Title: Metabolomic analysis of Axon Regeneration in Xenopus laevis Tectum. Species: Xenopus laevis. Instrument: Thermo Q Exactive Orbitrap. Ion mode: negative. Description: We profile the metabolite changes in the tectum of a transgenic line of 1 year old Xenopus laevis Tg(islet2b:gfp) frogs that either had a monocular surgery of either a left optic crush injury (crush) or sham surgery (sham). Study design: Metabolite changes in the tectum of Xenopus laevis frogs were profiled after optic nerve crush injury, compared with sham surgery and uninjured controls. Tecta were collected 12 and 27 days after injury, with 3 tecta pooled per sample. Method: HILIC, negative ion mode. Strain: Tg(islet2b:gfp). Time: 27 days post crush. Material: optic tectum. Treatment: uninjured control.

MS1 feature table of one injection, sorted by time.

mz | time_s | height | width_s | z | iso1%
187.860 | 3 | 6.4e4 | 6 | - | -
193.815 | 3 | 6.1e4 | 4 | - | -
116.927 | 3 | 5.6e4 | 4 | - | -
138.859 | 3 | 5.3e4 | 6 | - | -
180.972 | 3 | 5.2e4 | 4 | - | -
209.833 | 3 | 4.7e4 | 4 | - | -
170.870 | 3 | 4.2e4 | 7 | - | -
259.816 | 3 | 3.7e4 | 4 | - | -
144.923 | 3 | 3.3e4 | 4 | - | -
158.846 | 3 | 3.1e4 | 6 | - | -
157.872 | 3 | 3.0e4 | 6 | - | -
231.932 | 3 | 2.9e4 | 4 | - | -
189.931 | 3 | 2.8e4 | 6 | - | -
307.961 | 3 | 2.7e4 | 4 | - | -
172.867 | 3 | 2.6e4 | 6 | - | -
421.227 | 3 | 2.5e4 | 5 | - | -
128.959 | 3 | 2.5e4 | 5 | - | -
381.160 | 3 | 2.3e4 | 4 | - | -
305.963 | 3 | 2.3e4 | 7 | - | -
192.928 | 3 | 2.2e4 | 4 | - | -
157.870 | 3 | 1.8e4 | 4 | - | -
235.926 | 3 | 1.8e4 | 6 | - | -
146.938 | 3 | 1.8e4 | 7 | - | -
214.135 | 3 | 1.8e4 | 4 | - | -
129.975 | 3 | 1.7e4 | 5 | - | -
173.925 | 3 | 1.6e4 | 6 | - | -
159.869 | 3 | 1.5e4 | 4 | - | -
102.956 | 3 | 1.5e4 | 5 | - | -
258.916 | 3 | 1.4e4 | 6 | - | -
179.902 | 3 | 1.3e4 | 7 | - | -
256.050 | 3 | 1.3e4 | 6 | - | -
200.119 | 3 | 1.3e4 | 6 | - | -
182.896 | 3 | 1.2e4 | 6 | - | -
166.832 | 3 | 1.2e4 | 6 | - | -
217.865 | 3 | 1.2e4 | 4 | - | -
178.815 | 3 | 1.1e4 | 5 | - | -
221.800 | 3 | 1.0e4 | 7 | - | -
126.880 | 3 | 1.0e4 | 6 | - | -
115.920 | 3 | 9.9e3 | 4 | - | -
176.817 | 3 | 9.8e3 | 8 | - | -
105.959 | 3 | 9.5e3 | 4 | - | -
138.005 | 3 | 9.3e3 | 7 | - | -
196.946 | 3 | 9.2e3 | 4 | - | -
203.799 | 3 | 8.8e3 | 6 | - | -
173.084 | 3 | 8.0e3 | 7 | - | -
248.887 | 3 | 8.0e3 | 7 | - | -
332.922 | 3 | 7.5e3 | 4 | - | -
159.844 | 3 | 7.4e3 | 4 | - | -
228.994 | 3 | 7.3e3 | 7 | - | -
170.943 | 3 | 7.1e3 | 6 | - | -
163.897 | 3 | 7.0e3 | 6 | - | -
171.870 | 3 | 6.9e3 | 6 | - | -
325.185 | 3 | 6.0e3 | 6 | - | -
218.817 | 3 | 5.9e3 | 7 | - | -
174.864 | 3 | 5.1e3 | 7 | - | -
300.097 | 3 | 4.7e3 | 8 | - | -
87.727 | 3 | 4.7e3 | 5 | - | -
157.862 | 3 | 4.7e3 | 7 | - | -
238.858 | 3 | 4.6e3 | 4 | - | -
87.726 | 3 | 4.6e3 | 6 | - | -
250.112 | 3 | 4.0e3 | 4 | - | -
107.993 | 4 | 4.0e4 | 4 | - | -
82.953 | 4 | 2.7e4 | 4 | - | -
215.868 | 4 | 1.5e4 | 7 | - | -
84.950 | 4 | 8.2e3 | 5 | - | -
188.933 | 4 | 6.4e3 | 6 | - | -
249.099 | 4 | 4.5e3 | 8 | - | -
232.764 | 4 | 4.1e3 | 7 | - | -
82.971 | 7 | 6.0e4 | 3 | - | -
144.893 | 7 | 6.8e3 | 8 | - | -
181.860 | 7 | 4.9e3 | 5 | - | -
80.974 | 8 | 5.2e4 | 10 | - | -
189.858 | 12 | 6.4e4 | 4 | - | -
180.972 | 12 | 6.1e4 | 3 | - | -
170.870 | 12 | 5.8e4 | 4 | - | -
180.899 | 12 | 5.3e4 | 4 | - | -
257.819 | 12 | 5.0e4 | 3 | - | -
255.822 | 12 | 4.9e4 | 3 | - | -
193.815 | 12 | 4.7e4 | 4 | - | -
158.846 | 12 | 4.4e4 | 4 | - | -
128.959 | 12 | 4.2e4 | 3 | - | -
157.872 | 12 | 3.8e4 | 4 | - | -
421.227 | 12 | 3.6e4 | 4 | - | -
305.963 | 12 | 3.4e4 | 3 | - | -
172.867 | 12 | 3.4e4 | 4 | - | -
248.961 | 12 | 3.4e4 | 3 | - | -
189.931 | 12 | 3.2e4 | 3 | - | -
139.001 | 12 | 3.1e4 | 7 | - | -
307.961 | 12 | 2.9e4 | 3 | - | -
231.932 | 12 | 2.6e4 | 4 | - | -
116.927 | 12 | 2.2e4 | 3 | - | -
146.938 | 12 | 2.2e4 | 4 | - | -
148.006 | 12 | 2.0e4 | 4 | - | -
235.926 | 12 | 1.9e4 | 4 | - | -
316.948 | 12 | 1.9e4 | 4 | - | -
166.832 | 12 | 1.9e4 | 4 | - | -
178.815 | 12 | 1.8e4 | 3 | - | -
186.103 | 12 | 1.7e4 | 4 | - | -
135.970 | 12 | 1.7e4 | 4 | - | -
144.923 | 12 | 1.6e4 | 4 | - | -
214.135 | 12 | 1.6e4 | 4 | - | -
259.816 | 12 | 1.5e4 | 4 | - | -
258.916 | 12 | 1.5e4 | 3 | - | -
105.959 | 12 | 1.4e4 | 4 | - | -
182.896 | 12 | 1.4e4 | 3 | - | -
196.947 | 12 | 1.4e4 | 4 | - | -
146.965 | 12 | 1.3e4 | 5 | - | -
159.868 | 12 | 1.3e4 | 6 | - | -
256.050 | 12 | 1.2e4 | 4 | - | -
264.935 | 12 | 1.1e4 | 4 | - | -
309.959 | 12 | 1.1e4 | 5 | - | -
176.817 | 12 | 1.1e4 | 4 | - | -
191.855 | 12 | 1.1e4 | 4 | - | -
126.880 | 12 | 1.1e4 | 4 | - | -
84.950 | 12 | 9.8e3 | 5 | - | -
173.084 | 12 | 9.6e3 | 4 | - | -
194.924 | 12 | 8.2e3 | 4 | - | -
225.897 | 12 | 7.8e3 | 4 | - | -
174.864 | 12 | 7.7e3 | 4 | - | -
332.922 | 12 | 7.6e3 | 5 | - | -
230.766 | 12 | 7.5e3 | 5 | - | -
170.943 | 12 | 7.4e3 | 4 | - | -
159.844 | 12 | 7.1e3 | 6 | - | -
92.927 | 12 | 6.9e3 | 7 | - | -
384.936 | 12 | 6.8e3 | 6 | - | -
224.803 | 12 | 6.8e3 | 4 | - | -
171.870 | 12 | 6.7e3 | 5 | - | -
161.849 | 12 | 6.7e3 | 4 | - | -
173.926 | 12 | 6.3e3 | 4 | - | -
325.185 | 12 | 6.3e3 | 6 | - | -
108.934 | 12 | 6.2e3 | 4 | - | -
238.858 | 12 | 6.0e3 | 5 | - | -
128.877 | 12 | 5.9e3 | 4 | - | -
188.933 | 12 | 5.9e3 | 5 | - | -
203.799 | 12 | 5.9e3 | 4 | - | -
152.925 | 12 | 5.6e3 | 4 | - | -
181.899 | 12 | 5.5e3 | 6 | - | -
238.932 | 12 | 5.4e3 | 5 | - | -
222.080 | 12 | 5.4e3 | 5 | - | -
145.941 | 12 | 5.3e3 | 7 | - | -
185.865 | 12 | 5.2e3 | 6 | - | -
115.920 | 12 | 5.2e3 | 3 | - | -
119.946 | 12 | 5.0e3 | 5 | - | -
207.918 | 12 | 4.9e3 | 4 | - | -
232.764 | 12 | 4.8e3 | 5 | - | -
267.953 | 12 | 4.8e3 | 5 | - | -
100.904 | 12 | 4.0e3 | 5 | - | -
146.891 | 12 | 4.0e3 | 5 | - | -
316.801 | 12 | 3.7e3 | 10 | - | -
124.893 | 12 | 3.2e3 | 6 | - | -
789.543 | 12 | 3.1e3 | 5 | - | -
142.896 | 13 | 2.1e4 | 5 | - | -
245.947 | 13 | 5.0e3 | 4 | - | -
181.860 | 13 | 3.7e3 | 7 | - | -
311.169 | 13 | 3.1e3 | 4 | - | -
87.729 | 13 | 3.0e3 | 7 | - | -
87.731 | 13 | 2.7e3 | 7 | - | -
241.758 | 13 | 2.7e3 | 6 | - | -
189.931 | 17 | 7.9e3 | 4 | - | -
102.956 | 19 | 9.0e3 | 4 | - | -
157.872 | 20 | 2.0e4 | 5 | - | -
160.843 | 20 | 2.0e4 | 6 | - | -
307.961 | 20 | 1.8e4 | 5 | - | -
161.842 | 20 | 1.1e4 | 6 | - | -
235.926 | 20 | 9.2e3 | 5 | - | -
146.938 | 20 | 9.2e3 | 6 | - | -
179.902 | 20 | 8.4e3 | 5 | - | -
180.972 | 21 | 3.9e4 | 3 | - | -
180.899 | 21 | 3.0e4 | 4 | - | -
128.959 | 21 | 2.8e4 | 4 | - | -
107.993 | 21 | 2.5e4 | 4 | - | -
248.960 | 21 | 1.8e4 | 6 | - | -
182.896 | 21 | 1.2e4 | 6 | - | -
178.815 | 21 | 9.9e3 | 6 | - | -
258.916 | 21 | 9.7e3 | 6 | - | -
104.953 | 21 | 9.1e3 | 5 | - | -
248.887 | 21 | 8.7e3 | 5 | - | -
144.923 | 21 | 7.7e3 | 4 | - | -
196.946 | 21 | 7.6e3 | 4 | - | -
98.906 | 21 | 7.4e3 | 13 | - | -
225.897 | 21 | 4.8e3 | 5 | - | -
203.844 | 21 | 4.7e3 | 5 | - | -
181.860 | 21 | 4.6e3 | 8 | - | -
152.925 | 21 | 4.3e3 | 5 | - | -
137.008 | 25 | 2.2e4 | 4 | - | -
128.958 | 25 | 2.1e4 | 5 | - | -
116.927 | 25 | 5.2e3 | 6 | - | -
92.006 | 28 | 6.1e4 | 3 | - | -
189.857 | 28 | 4.2e4 | 6 | - | -
221.800 | 28 | 4.0e4 | 4 | - | -
137.008 | 28 | 3.0e4 | 6 | - | -
139.001 | 28 | 2.9e4 | 9 | - | -
142.896 | 28 | 2.4e4 | 9 | - | -
177.865 | 28 | 2.2e4 | 8 | - | -
102.956 | 28 | 1.7e4 | 4 | - | -
178.977 | 28 | 1.4e4 | 4 | - | -
196.947 | 28 | 7.2e3 | 5 | - | -
386.075 | 28 | 7.1e3 | 22 | - | -
311.169 | 28 | 4.3e3 | 16 | - | -
132.864 | 28 | 4.2e3 | 5 | - | -
87.724 | 28 | 3.9e3 | 19 | - | -
173.828 | 28 | 3.6e3 | 23 | - | -
88.003 | 28 | 3.3e3 | 6 | - | -
172.941 | 28 | 3.2e3 | 15 | - | -
159.886 | 28 | 2.8e3 | 5 | - | -
167.836 | 30 | 2.5e4 | 5 | - | -
352.073 | 30 | 6.5e3 | 8 | - | -
336.078 | 30 | 4.5e3 | 8 | - | -
158.846 | 31 | 3.3e4 | 3 | - | -
146.938 | 31 | 2.4e4 | 4 | - | -
189.931 | 31 | 2.0e4 | 4 | - | -
255.822 | 31 | 2.0e4 | 4 | - | -
182.896 | 31 | 1.7e4 | 4 | - | -
192.928 | 31 | 1.6e4 | 4 | - | -
135.970 | 31 | 1.3e4 | 9 | - | -
264.935 | 31 | 9.3e3 | 4 | - | -
230.766 | 31 | 8.4e3 | 4 | - | -
173.084 | 31 | 6.7e3 | 3 | - | -
174.094 | 31 | 5.9e3 | 5 | - | -
383.157 | 31 | 3.8e3 | 9 | - | -
165.000 | 35 | 6.3e4 | 15 | - | -
421.227 | 35 | 3.6e4 | 7 | 1 | 21
146.938 | 35 | 1.8e4 | 4 | - | -
135.970 | 35 | 1.5e4 | 4 | - | -
159.869 | 35 | 1.4e4 | 4 | - | -
105.959 | 35 | 1.4e4 | 7 | - | -
179.862 | 35 | 1.1e4 | 21 | - | -
136.909 | 35 | 9.2e3 | 4 | - | -
132.864 | 35 | 9.1e3 | 5 | - | -
146.965 | 35 | 7.8e3 | 13 | - | -
224.803 | 35 | 7.2e3 | 4 | - | -
325.185 | 35 | 4.8e3 | 16 | - | -
197.963 | 35 | 4.2e3 | 8 | - | -
452.923 | 35 | 3.3e3 | 8 | - | -
82.971 | 36 | 6.3e4 | 5 | - | -
180.972 | 36 | 4.8e4 | 7 | - | -
177.865 | 36 | 2.6e4 | 16 | - | -
107.993 | 36 | 2.6e4 | 6 | - | -
142.896 | 36 | 2.5e4 | 8 | - | -
193.815 | 36 | 2.4e4 | 14 | - | -
129.975 | 36 | 1.9e4 | 6 | - | -
102.956 | 36 | 1.8e4 | 3 | - | -
82.953 | 36 | 1.4e4 | 4 | - | -
144.894 | 36 | 1.1e4 | 21 | - | -
179.902 | 36 | 1.1e4 | 5 | - | -
264.935 | 36 | 9.0e3 | 8 | - | -
196.946 | 36 | 8.7e3 | 12 | - | -
98.906 | 36 | 8.7e3 | 13 | - | -
104.953 | 36 | 7.4e3 | 10 | - | -
144.893 | 36 | 7.3e3 | 14 | - | -
128.877 | 36 | 7.1e3 | 4 | - | -
138.005 | 36 | 6.9e3 | 16 | - | -
171.870 | 36 | 6.5e3 | 17 | - | -
194.924 | 36 | 6.0e3 | 5 | - | -
100.904 | 36 | 5.0e3 | 16 | - | -
238.932 | 36 | 4.7e3 | 7 | - | -
187.894 | 36 | 4.6e3 | 28 | - | -
84.950 | 36 | 4.3e3 | 4 | - | -
114.989 | 36 | 4.3e3 | 14 | - | -
335.862 | 36 | 4.2e3 | 12 | - | -
236.096 | 36 | 4.2e3 | 16 | - | -
217.865 | 36 | 4.1e3 | 13 | - | -
118.013 | 36 | 4.0e3 | 3 | - | -
146.891 | 36 | 3.9e3 | 17 | - | -
88.003 | 36 | 3.5e3 | 9 | - | -
105.018 | 36 | 3.4e3 | 15 | - | -
118.930 | 36 | 3.0e3 | 21 | - | -
260.141 | 36 | 3.0e3 | 14 | - | -
126.935 | 36 | 2.9e3 | 6 | - | -
170.870 | 37 | 5.4e4 | 4 | - | -
305.963 | 37 | 3.7e4 | 12 | - | -
307.961 | 37 | 3.2e4 | 13 | 1 | 15
128.959 | 37 | 2.9e4 | 7 | - | -
189.931 | 37 | 2.8e4 | 5 | - | -
182.896 | 37 | 2.2e4 | 4 | - | -
164.004 | 37 | 1.9e4 | 14 | - | -
255.822 | 37 | 1.8e4 | 6 | - | -
231.931 | 37 | 1.8e4 | 6 | - | -
186.103 | 37 | 1.7e4 | 12 | 1 | 12
258.916 | 37 | 1.6e4 | 12 | - | -
123.901 | 37 | 1.4e4 | 13 | - | -
232.764 | 37 | 1.3e4 | 6 | - | -
235.926 | 37 | 1.3e4 | 6 | - | -
381.160 | 37 | 1.2e4 | 12 | - | -
200.119 | 37 | 1.1e4 | 6 | 1 | 12
256.050 | 37 | 1.0e4 | 6 | - | -
248.887 | 37 | 1.0e4 | 12 | - | -
234.761 | 37 | 9.6e3 | 6 | - | -
169.873 | 37 | 9.5e3 | 13 | - | -
326.830 | 37 | 8.9e3 | 5 | - | -
186.001 | 37 | 6.9e3 | 12 | - | -
332.922 | 37 | 6.7e3 | 7 | - | -
215.868 | 37 | 6.2e3 | 8 | - | -
152.925 | 37 | 6.0e3 | 6 | - | -
245.947 | 37 | 5.7e3 | 6 | - | -
182.899 | 37 | 5.6e3 | 8 | - | -
250.112 | 37 | 5.5e3 | 7 | - | -
316.801 | 37 | 5.3e3 | 13 | 1 | 31
181.899 | 37 | 4.7e3 | 17 | - | -
258.047 | 37 | 4.4e3 | 7 | - | -
250.884 | 37 | 4.2e3 | 13 | - | -
325.833 | 37 | 3.6e3 | 12 | - | -
265.851 | 37 | 3.4e3 | 5 | - | -
240.855 | 37 | 3.2e3 | 7 | - | -
383.157 | 37 | 3.2e3 | 5 | - | -
263.115 | 37 | 3.1e3 | 15 | - | -
498.784 | 37 | 2.9e3 | 7 | - | -
209.061 | 37 | 2.9e3 | 13 | - | -
100.903 | 37 | 2.8e3 | 7 | - | -
255.770 | 37 | 2.7e3 | 5 | - | -
172.867 | 38 | 5.5e4 | 12 | 1 | 3
158.846 | 38 | 5.5e4 | 6 | - | -
225.795 | 38 | 4.8e4 | 12 | 1 | 10
146.938 | 38 | 4.0e4 | 3 | - | -
139.001 | 38 | 3.9e4 | 7 | - | -
248.960 | 38 | 2.8e4 | 7 | 1 | 6
178.815 | 38 | 2.5e4 | 6 | - | -
257.819 | 38 | 2.3e4 | 6 | - | -
163.839 | 38 | 1.8e4 | 6 | - | -
176.817 | 38 | 1.8e4 | 6 | - | -
159.869 | 38 | 1.6e4 | 3 | - | -
214.135 | 38 | 1.6e4 | 12 | 1 | 14
126.880 | 38 | 1.6e4 | 6 | - | -
316.948 | 38 | 1.6e4 | 7 | - | -
191.855 | 38 | 1.4e4 | 10 | - | -
230.766 | 38 | 1.4e4 | 12 | - | -
336.859 | 38 | 1.3e4 | 5 | - | -
298.943 | 38 | 1.2e4 | 5 | - | -
173.084 | 38 | 1.1e4 | 6 | - | -
185.865 | 38 | 9.6e3 | 13 | - | -
188.933 | 38 | 9.2e3 | 6 | - | -
259.816 | 38 | 8.1e3 | 6 | - | -
214.880 | 38 | 7.5e3 | 12 | - | -
159.878 | 38 | 6.9e3 | 5 | - | -
211.065 | 38 | 6.4e3 | 14 | - | -
125.899 | 38 | 6.3e3 | 7 | - | -
228.994 | 38 | 5.5e3 | 14 | - | -
118.004 | 38 | 5.3e3 | 10 | - | -
308.770 | 38 | 5.3e3 | 5 | - | -
179.863 | 38 | 5.2e3 | 17 | - | -
125.898 | 38 | 5.0e3 | 15 | - | -
145.941 | 38 | 4.7e3 | 7 | - | -
148.952 | 38 | 4.6e3 | 6 | - | -
108.934 | 38 | 4.6e3 | 10 | - | -
161.875 | 38 | 4.4e3 | 6 | - | -
400.910 | 38 | 4.4e3 | 8 | - | -
178.880 | 38 | 4.3e3 | 14 | - | -
236.759 | 38 | 4.1e3 | 6 | - | -
119.946 | 38 | 3.8e3 | 14 | - | -
338.859 | 38 | 3.4e3 | 26 | - | -
277.131 | 38 | 3.4e3 | 19 | - | -
315.804 | 38 | 3.4e3 | 16 | - | -
247.890 | 38 | 3.2e3 | 7 | - | -
328.830 | 38 | 3.0e3 | 14 | - | -
204.944 | 38 | 2.9e3 | 5 | - | -
157.862 | 38 | 2.8e3 | 22 | - | -
386.841 | 38 | 2.7e3 | 9 | - | -
144.942 | 38 | 2.6e3 | 9 | - | -
154.923 | 38 | 2.6e3 | 13 | - | -
181.860 | 40 | 6.8e3 | 22 | - | -
246.805 | 42 | 4.0e3 | 13 | - | -
112.982 | 42 | 3.5e3 | 6 | - | -
139.001 | 43 | 3.1e4 | 6 | - | -
159.869 | 43 | 1.3e4 | 5 | - | -
132.864 | 43 | 8.0e3 | 4 | - | -
238.858 | 43 | 4.7e3 | 14 | - | -
306.967 | 43 | 4.0e3 | 5 | - | -
244.807 | 43 | 3.9e3 | 16 | - | -
182.988 | 43 | 3.2e3 | 12 | - | -
312.731 | 43 | 2.8e3 | 12 | - | -
249.942 | 43 | 2.8e3 | 27 | - | -
180.899 | 44 | 5.0e4 | 6 | - | -
180.972 | 44 | 3.3e4 | 4 | 1 | 5
107.993 | 44 | 1.9e4 | 6 | - | -
129.975 | 44 | 1.2e4 | 4 | - | -
227.794 | 44 | 9.6e3 | 12 | - | -
132.864 | 44 | 7.2e3 | 4 | - | -
384.936 | 44 | 6.2e3 | 5 | - | -
326.904 | 44 | 3.3e3 | 15 | - | -
139.896 | 44 | 2.7e3 | 22 | - | -
112.982 | 45 | 4.8e3 | 13 | - | -
158.870 | 45 | 4.5e3 | 15 | - | -
306.773 | 45 | 3.6e3 | 23 | - | -
221.800 | 49 | 5.7e4 | 4 | - | -
180.972 | 49 | 3.4e4 | 4 | - | -
146.938 | 49 | 2.3e4 | 4 | - | -
137.008 | 49 | 2.3e4 | 4 | - | -
248.961 | 49 | 2.0e4 | 4 | - | -
129.975 | 49 | 1.7e4 | 4 | - | -
126.880 | 49 | 1.4e4 | 4 | - | -
192.928 | 49 | 1.3e4 | 4 | - | -
214.135 | 49 | 1.1e4 | 4 | - | -
264.935 | 49 | 7.8e3 | 4 | - | -
193.815 | 50 | 2.5e4 | 5 | - | -
218.093 | 53 | 5.9e4 | 5 | 1 | 13
82.971 | 53 | 5.8e4 | 3 | - | -
92.006 | 53 | 5.8e4 | 3 | - | -
93.007 | 53 | 2.0e4 | 4 | - | -
189.931 | 53 | 1.7e4 | 3 | - | -
316.801 | 53 | 5.7e3 | 9 | - | -
